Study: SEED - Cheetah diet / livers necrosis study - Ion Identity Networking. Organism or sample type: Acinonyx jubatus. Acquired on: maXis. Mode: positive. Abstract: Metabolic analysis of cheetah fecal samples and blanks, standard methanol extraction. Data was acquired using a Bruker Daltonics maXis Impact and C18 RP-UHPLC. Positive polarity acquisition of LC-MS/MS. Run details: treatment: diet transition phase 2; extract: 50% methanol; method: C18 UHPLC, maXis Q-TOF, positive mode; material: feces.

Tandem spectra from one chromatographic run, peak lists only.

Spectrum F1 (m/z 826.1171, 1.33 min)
ms2 = {188.0711: 34, 189.0718: 5, 205.0974: 15, 622.0293: 100, 623.0311: 16}

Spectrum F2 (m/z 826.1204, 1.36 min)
ms2 = {188.0719: 38, 189.0747: 4, 205.0974: 13, 622.0295: 100, 623.0286: 13}

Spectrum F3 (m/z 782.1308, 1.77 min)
ms2 = {144.0814: 100, 145.0845: 10, 161.1084: 19, 162.1103: 4, 622.0228: 11}

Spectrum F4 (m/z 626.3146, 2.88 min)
ms2 = {147.0770: 3, 244.1289: 16, 270.1093: 4, 478.9934: 4, 540.0059: 4, 541.0100: 12, 559.0164: 4, 622.0290: 5, 623.0321: 100, 624.0358: 31}

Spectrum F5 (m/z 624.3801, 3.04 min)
ms2 = {300.1559: 6, 397.2088: 12, 477.9898: 4, 540.0059: 11, 558.0156: 3, 622.0288: 100}

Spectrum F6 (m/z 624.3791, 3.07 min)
ms2 = {300.1567: 8, 397.2082: 13, 477.9906: 4, 540.0063: 11, 558.0172: 3, 622.0290: 100}

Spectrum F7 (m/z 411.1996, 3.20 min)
ms2 = {70.0597: 2, 86.0963: 8, 120.0784: 3, 129.1017: 3, 137.0814: 2, 169.1315: 2, 203.0515: 8, 409.1784: 12, 411.1985: 100}

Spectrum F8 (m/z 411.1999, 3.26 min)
ms2 = {102.0567: 3, 111.0803: 5, 120.0809: 8, 136.0755: 4, 153.0917: 3, 158.9978: 11, 200.0391: 3, 219.0173: 7, 247.1037: 5, 283.1205: 5, 307.1225: 11, 325.1313: 7, 409.1888: 7, 411.1989: 100}

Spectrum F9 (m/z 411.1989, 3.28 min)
ms2 = {86.0960: 10, 110.0714: 9, 120.0790: 11, 130.0875: 19, 136.0778: 8, 147.1160: 17, 173.1309: 8, 187.1446: 10, 260.1950: 10, 309.1080: 8, 325.1299: 9, 373.2854: 7, 409.1827: 14, 411.1982: 100}

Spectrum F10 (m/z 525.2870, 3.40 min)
ms2 = {120.0823: 12, 136.0763: 11, 140.0695: 6, 147.1138: 4, 301.0744: 4, 357.0327: 4, 410.0907: 4, 525.2903: 100}

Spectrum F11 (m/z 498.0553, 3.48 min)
ms2 = {303.0501: 100, 304.0536: 18, 305.0548: 3, 325.0317: 18, 340.9972: 18, 342.0007: 3, 359.0062: 12, 360.0126: 3, 377.0188: 26, 378.0240: 4, 395.0302: 22, 396.0375: 3, 419.0285: 4}

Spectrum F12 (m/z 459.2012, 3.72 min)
ms2 = {86.0971: 10, 120.0826: 44, 187.0902: 13, 219.0194: 19, 221.0802: 12, 255.0434: 10, 255.1146: 10, 285.1391: 18, 309.1396: 11, 341.1148: 11, 395.2050: 12, 411.1694: 100, 412.1752: 22, 429.1814: 10}
